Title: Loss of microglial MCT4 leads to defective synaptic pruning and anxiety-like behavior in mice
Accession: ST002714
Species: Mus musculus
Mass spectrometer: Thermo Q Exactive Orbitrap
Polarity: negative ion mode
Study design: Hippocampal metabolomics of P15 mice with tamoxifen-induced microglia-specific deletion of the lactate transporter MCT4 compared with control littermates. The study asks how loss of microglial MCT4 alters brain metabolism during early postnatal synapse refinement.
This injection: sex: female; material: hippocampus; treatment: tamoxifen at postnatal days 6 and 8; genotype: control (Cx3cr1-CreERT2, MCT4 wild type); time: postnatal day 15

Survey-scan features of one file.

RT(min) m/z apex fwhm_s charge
0.48 108.922 3.3e3 12 -
0.48 139.039 3.0e3 5 -
0.50 216.853 2.8e4 2 -
0.51 342.044 5.5e4 2 -
0.51 240.051 2.4e4 3 -
0.51 217.853 7.1e3 2 -
0.51 370.055 5.2e4 2 -
0.51 289.067 4.8e4 2 -
0.51 216.050 3.8e4 3 -
0.51 607.173 3.7e4 2 -
0.51 320.978 2.5e4 2 -
0.51 201.561 2.5e4 3 -
0.51 121.518 1.1e4 2 -
0.51 108.036 1.1e4 2 -
0.52 462.066 7.6e4 3 -
0.52 478.130 6.4e4 1 -
0.52 200.055 4.5e4 3 -
0.52 205.035 3.6e4 3 -
0.52 353.004 3.0e4 2 -
0.52 159.984 2.6e4 3 -
0.52 175.997 2.2e4 3 -
0.52 405.009 1.2e4 2 -
0.52 290.979 1.1e4 2 -
0.53 479.108 6.7e4 2 -
0.53 247.057 6.3e4 2 -
0.53 271.971 5.9e4 2 -
0.53 231.061 5.1e4 2 -
0.53 67.343 4.7e4 2 -
0.53 306.939 4.6e4 3 -
0.53 401.050 4.3e4 2 -
0.53 293.990 4.1e4 2 -
0.53 256.043 3.3e4 2 -
0.53 628.055 3.3e4 2 -
0.53 137.039 3.1e4 2 -
0.53 762.077 2.7e4 1 -
0.53 204.050 1.9e4 2 -
0.53 309.039 1.7e4 2 -
0.53 271.057 1.7e4 3 -
0.53 406.005 1.6e4 1 -
0.53 184.954 1.3e4 1 -
0.53 112.039 1.0e5 2 -
0.53 111.007 7.7e4 4 -
0.53 182.995 7.5e4 1 -
0.53 232.939 6.9e4 2 -
0.53 272.008 6.2e4 2 -
0.53 236.023 4.6e4 2 -
0.53 281.044 4.3e4 2 -
0.53 302.099 3.9e4 2 -
0.53 536.068 3.1e4 2 -
0.53 535.036 3.0e4 1 -
0.53 100.932 3.0e4 2 -
0.53 275.964 2.9e4 1 -
0.53 194.996 2.9e4 1 -
0.53 306.960 2.4e4 2 -
0.53 435.118 2.2e4 2 -
0.53 306.040 2.0e4 2 -
0.53 292.945 1.9e4 2 -
0.53 152.985 1.8e4 2 -
0.53 243.062 1.7e4 2 -
0.53 290.944 1.6e4 2 -
0.53 144.065 1.4e4 2 -
0.53 286.050 1.3e4 3 -
0.54 456.052 9.4e4 1 -
0.54 176.526 7.3e4 2 -
0.54 145.049 7.3e4 2 -
0.54 87.007 6.9e4 3 -
0.54 563.112 6.4e4 2 -
0.54 464.080 6.1e4 1 -
0.54 184.985 6.0e4 2 -
0.54 393.043 5.0e4 2 -
0.54 473.080 4.0e4 2 -
0.54 131.033 3.9e4 2 -
0.54 98.954 3.2e4 2 -
0.54 210.028 3.0e4 2 -
0.54 588.074 2.7e4 2 -
0.54 246.939 2.4e4 2 -
0.54 633.126 2.1e4 2 -
0.54 131.046 1.9e4 2 -
0.54 333.527 1.9e4 1 -
0.54 99.044 1.9e4 2 -
0.54 153.523 1.5e4 3 -
0.54 258.072 1.4e4 2 -
0.54 498.076 1.0e5 1 -
0.54 583.057 7.5e4 1 -
0.54 336.050 7.5e4 2 -
0.54 459.030 7.4e4 1 -
0.54 306.065 6.8e4 2 -
0.54 85.028 6.4e4 5 -
0.54 317.098 5.8e4 2 -
0.54 210.909 5.6e4 1 -
0.54 328.937 4.6e4 2 -
0.54 363.034 4.1e4 4 -
0.54 338.988 3.5e4 2 -
0.54 382.100 3.3e4 2 -
0.54 352.045 2.4e4 2 -
0.54 307.958 2.3e4 2 -
0.54 151.525 2.1e4 2 -
0.55 199.000 8.8e4 2 -
0.55 138.979 7.1e4 3 -
0.55 243.027 6.3e4 2 -
0.55 103.002 5.5e4 3 -
0.55 197.894 5.0e4 1 -
0.55 168.529 3.6e4 2 -
0.55 284.978 3.6e4 1 -
0.55 417.020 3.5e4 2 -
0.55 261.038 3.1e4 2 -
0.55 213.016 2.9e4 1 -
0.55 386.033 2.6e4 2 -
0.55 302.044 2.5e4 2 -
0.55 387.009 1.0e5 2 -
0.55 208.961 9.4e4 2 -
0.55 364.944 6.0e4 1 -
0.55 154.974 5.5e4 5 -
0.55 398.025 5.3e4 1 -
0.55 198.917 4.6e4 1 -
0.55 709.119 3.6e4 3 -
0.55 622.079 3.5e4 1 -
0.56 558.003 1.0e5 1 -
0.56 196.950 8.7e4 2 -
0.56 671.074 7.1e4 1 -
0.56 577.058 7.0e4 2 -
0.56 402.037 6.2e4 1 -
0.56 382.550 5.2e4 1 -
0.56 564.975 4.5e4 2 -
0.56 466.997 4.3e4 2 -
0.56 178.939 3.6e4 1 -
0.56 251.988 9.8e4 2 -
0.56 331.071 7.9e4 2 -
0.56 253.049 7.8e4 2 -
0.56 189.051 7.8e4 2 -
0.56 233.077 7.6e4 2 -
0.56 203.066 7.3e4 2 -
0.56 258.038 7.0e4 2 -
0.56 560.139 7.0e4 2 -
0.56 241.011 6.6e4 2 -
0.56 363.981 6.4e4 2 -
0.56 274.104 6.4e4 2 -
0.56 371.014 6.4e4 2 -
0.56 517.036 5.5e4 1 -
0.56 585.076 4.8e4 1 -
0.56 80.962 3.4e4 2 -
0.56 376.064 3.3e4 2 -
0.56 547.120 3.2e4 3 -
0.56 185.011 3.1e4 2 -
0.56 397.039 2.7e4 2 -
0.56 183.969 2.4e4 2 -
0.56 99.924 2.1e4 4 -
0.57 279.566 1.0e5 2 -
0.57 152.001 9.7e4 2 -
0.57 321.087 8.4e4 2 -
0.57 288.083 7.8e4 3 -
0.57 105.018 6.2e4 2 -
0.57 257.006 5.7e4 4 -
0.57 301.065 5.3e4 2 -
0.57 475.988 5.3e4 1 -
0.57 78.955 4.7e4 4 -
0.57 163.023 4.2e4 3 -
0.57 138.889 3.9e4 2 -
0.57 260.088 3.5e4 3 -
0.57 533.103 3.2e4 5 -
0.58 427.088 1.0e5 2 -
0.58 242.991 9.8e4 2 -
0.58 208.985 9.3e4 2 -
0.58 152.994 9.1e4 2 -
0.58 226.995 8.7e4 2 -
0.58 112.953 8.7e4 2 -
0.58 320.054 8.2e4 4 -
0.58 209.029 7.7e4 2 -
0.58 502.029 7.5e4 1 -
0.58 344.075 7.4e4 2 -
0.58 287.052 7.4e4 2 -
0.58 72.991 6.9e4 5 -
0.58 378.012 6.9e4 2 -
0.58 155.864 6.9e4 1 -
0.58 309.046 6.5e4 3 -
0.58 126.986 6.4e4 1 -
0.58 519.030 6.0e4 1 -
0.58 333.049 5.4e4 1 -
0.58 350.072 5.1e4 1 -
0.58 523.074 5.1e4 2 -
0.58 263.070 4.9e4 1 -
0.58 413.072 4.4e4 1 -
0.58 315.081 4.3e4 2 -
0.58 628.081 4.2e4 1 -
0.58 290.099 3.9e4 2 -
0.58 245.970 3.5e4 2 -
0.58 586.035 3.4e4 1 -
0.58 171.040 3.2e4 2 -
0.58 726.060 3.0e4 2 -
0.58 404.997 2.7e4 3 -
0.58 229.082 2.1e4 2 -
0.58 328.058 9.7e4 3 -
0.58 421.054 9.3e4 2 -
0.58 530.105 9.2e4 2 -
0.58 189.039 8.9e4 2 -
0.58 470.130 8.8e4 1 -
0.58 587.118 8.6e4 1 -
0.58 182.057 8.6e4 2 -
0.58 273.001 8.4e4 2 -
0.58 294.028 7.6e4 2 -
